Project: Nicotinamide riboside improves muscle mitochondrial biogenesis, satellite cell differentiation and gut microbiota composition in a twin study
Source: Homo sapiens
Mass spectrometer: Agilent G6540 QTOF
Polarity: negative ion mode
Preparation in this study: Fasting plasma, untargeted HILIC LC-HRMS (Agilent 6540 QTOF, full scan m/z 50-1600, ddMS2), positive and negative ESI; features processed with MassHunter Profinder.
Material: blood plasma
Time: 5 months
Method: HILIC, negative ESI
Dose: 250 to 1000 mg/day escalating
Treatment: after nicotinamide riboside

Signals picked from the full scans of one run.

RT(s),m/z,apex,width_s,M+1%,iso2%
443,749.005,1.1e3,6,-,-
444,190.929,1.5e3,14,-,-
444,268.988,1.3e3,4,-,-
444,569.000,1.5e3,8,-,-
444,747.000,1.2e3,44,-,-
444,282.999,1.1e3,7,-,-
445,312.990,1.2e3,13,-,-
445,793.000,1.3e3,29,-,-
446,659.001,1.1e3,17,-,-
447,291.005,1.3e3,12,-,-
448,422.991,1.4e3,9,-,-
448,627.004,1.2e3,6,-,-
448,238.859,1.1e3,20,-,-
449,682.999,1.2e3,45,-,-
449,771.001,1.1e3,72,-,-
449,292.988,1.1e3,6,-,-
450,494.989,1.1e3,8,-,-
451,404.990,1.2e3,11,-,-
452,394.983,1.4e3,4,-,-
452,368.984,1.3e3,4,-,-
453,530.990,1.2e3,6,-,-
453,164.836,1.1e3,19,-,-
453,699.000,1.1e3,18,-,-
454,336.990,1.4e3,18,-,-
455,392.987,1.4e3,9,-,-
455,585.002,1.1e3,6,-,-
456,370.990,1.3e3,4,-,-
457,821.000,1.2e3,8,-,-
458,280.985,1.3e3,25,-,-
458,230.989,1.3e3,18,-,-
458,651.000,1.2e3,18,-,-
459,501.000,1.4e3,4,-,-
459,733.000,1.3e3,13,-,-
459,398.991,1.1e3,15,-,-
460,600.991,1.3e3,12,-,-
460,212.981,1.2e3,7,-,-
460,282.999,1.2e3,9,-,-
460,247.000,1.1e3,7,-,-
461,362.991,1.5e3,8,-,-
461,533.001,1.5e3,5,-,-
462,292.987,1.1e3,22,-,-
463,392.988,1.5e3,6,-,-
463,420.999,1.3e3,7,-,-
463,721.002,1.1e3,32,-,-
464,378.999,1.3e3,7,-,-
464,777.004,1.2e3,13,-,-
464,667.000,1.3e3,26,-,-
464,366.989,1.2e3,4,-,-
464,286.990,1.2e3,8,-,-
464,288.991,1.1e3,13,-,-
465,236.980,1.2e3,4,-,-
465,274.990,1.1e3,4,-,-
466,342.991,1.5e3,22,-,-
466,763.005,1.1e3,4,-,-
467,226.989,1.3e3,4,-,-
467,698.999,1.3e3,24,-,-
467,647.005,1.2e3,6,-,-
467,602.991,1.2e3,9,-,-
467,515.000,1.5e3,11,-,-
467,426.984,1.3e3,6,-,-
467,769.000,1.2e3,48,-,-
467,711.002,1.1e3,15,-,-
468,682.999,1.2e3,35,-,-
469,438.986,1.3e3,7,-,-
469,280.988,1.2e3,10,-,-
469,644.999,1.3e3,54,-,-
469,656.999,1.3e3,56,-,-
469,550.999,1.2e3,10,-,-
470,302.989,1.4e3,26,-,-
470,797.000,1.1e3,52,-,-
470,242.989,1.1e3,18,-,-
470,639.002,1.1e3,6,-,-
471,538.991,1.3e3,17,-,-
471,726.999,1.1e3,28,-,-
471,394.987,1.5e3,11,-,-
471,660.999,1.4e3,13,-,-
472,362.989,1.3e3,10,-,-
472,286.984,1.2e3,3,-,-
472,692.999,1.4e3,36,-,-
472,663.000,1.2e3,18,-,-
472,775.002,1.1e3,21,-,-
472,579.000,1.1e3,14,-,-
473,759.002,1.3e3,28,-,-
473,354.986,1.3e3,6,-,-
474,827.000,1.3e3,13,-,-
474,735.000,1.2e3,21,-,-
474,851.004,1.2e3,40,-,-
474,701.001,1.2e3,51,-,-
474,540.990,1.5e3,11,-,-
475,259.000,1.2e3,5,-,-
475,188.983,1.1e3,6,-,-
475,466.764,1.5e3,2,-,-
475,336.858,1.4e3,4,-,-
475,318.989,1.3e3,7,-,-
475,905.004,1.2e3,37,-,-
476,549.000,1.4e3,20,-,-
476,481.003,1.1e3,6,-,-
477,534.990,1.4e3,6,-,-
477,252.991,1.4e3,11,-,-
477,220.987,1.3e3,12,-,-
477,494.989,1.3e3,2,-,-
477,644.990,1.2e3,6,-,-
477,779.001,1.2e3,44,-,-
477,240.991,1.1e3,18,-,-
477,873.005,1.1e3,23,-,-
477,811.000,1.1e3,36,-,-
478,292.988,1.4e3,29,-,-
478,378.991,1.4e3,7,-,-
478,781.004,1.3e3,23,-,-
478,170.991,1.2e3,4,-,-
478,304.990,1.3e3,24,-,-
478,484.989,1.2e3,7,-,-
479,102.976,1.4e3,16,-,-
479,302.990,1.3e3,14,-,-
479,424.990,1.3e3,18,-,-
479,618.999,1.2e3,20,-,-
479,664.999,1.1e3,14,-,-
479,254.989,1.1e3,16,-,-
480,412.991,1.5e3,20,-,-
480,344.989,1.4e3,15,-,-
480,663.000,1.3e3,15,-,-
480,813.003,1.3e3,28,-,-
480,259.000,1.1e3,4,-,-
481,502.990,1.3e3,23,-,-
482,338.989,1.5e3,13,-,-
482,825.001,1.1e3,39,-,-
483,446.989,1.3e3,6,-,-
483,672.999,1.2e3,11,-,-
483,370.988,1.2e3,7,-,-
483,291.004,1.2e3,4,-,-
483,829.001,1.1e3,24,-,-
483,707.003,1.1e3,25,-,-
483,566.999,1.3e3,8,-,-
483,668.999,1.1e3,31,-,-
484,328.987,1.3e3,7,-,-
484,552.988,1.3e3,7,-,-
484,362.991,1.1e3,6,-,-
485,336.987,1.3e3,6,-,-
487,434.872,1.1e3,8,-,-
488,280.985,1.4e3,23,-,-
488,164.836,1.4e3,10,-,-
488,372.902,1.1e3,14,-,-
491,593.000,1.1e3,7,-,-
493,510.999,1.2e3,5,-,-
494,426.989,1.5e3,26,-,-
494,466.999,1.4e3,4,-,-
494,448.987,1.2e3,6,-,-
495,236.982,1.1e3,11,-,-
495,436.989,1.1e3,4,-,-
496,532.989,1.3e3,7,-,-
496,619.004,1.2e3,9,-,-
496,368.991,1.4e3,22,-,-
497,350.988,1.3e3,5,-,-
497,683.000,1.2e3,56,-,-
497,230.988,1.4e3,21,-,-
497,336.990,1.3e3,13,-,-
497,761.001,1.1e3,7,-,-
498,446.999,1.1e3,6,-,-
499,322.991,1.3e3,7,-,-
499,412.988,1.3e3,7,-,-
499,713.001,1.1e3,9,-,-
499,705.000,1.3e3,31,-,-
500,402.999,1.4e3,6,-,-
500,657.000,1.1e3,17,-,-
500,695.004,1.1e3,8,-,-
501,632.999,1.2e3,28,-,-
501,518.990,1.1e3,5,-,-
502,693.000,1.1e3,20,-,-
503,520.991,1.2e3,12,-,-
503,342.991,1.1e3,9,-,-
503,642.999,1.1e3,19,-,-
504,739.002,1.2e3,21,-,-
504,557.001,1.2e3,4,-,-
504,526.991,1.1e3,13,-,-
505,583.001,1.2e3,2,-,-
505,698.999,1.1e3,27,-,-
505,328.989,1.2e3,5,-,-
505,344.984,1.2e3,3,-,-
506,280.986,1.3e3,6,-,-
506,304.990,1.2e3,7,-,-
506,741.001,1.2e3,31,-,-
506,364.990,1.1e3,7,-,-
507,410.991,1.4e3,21,-,-
507,420.990,1.1e3,4,-,-
507,476.989,1.2e3,14,-,-
507,663.001,1.1e3,24,-,-
508,259.002,1.3e3,4,-,-
508,648.999,1.2e3,8,-,-
508,482.990,1.2e3,4,-,-
508,605.001,1.2e3,9,-,-
508,719.000,1.2e3,40,-,-
508,676.999,1.1e3,51,-,-
508,724.990,1.1e3,3,-,-
509,342.987,1.5e3,24,-,-
509,512.999,1.4e3,8,-,-
509,569.002,1.2e3,4,-,-
510,402.999,1.4e3,10,-,-
510,394.991,1.2e3,4,-,-
510,506.990,1.2e3,9,-,-
510,602.991,1.2e3,5,-,-
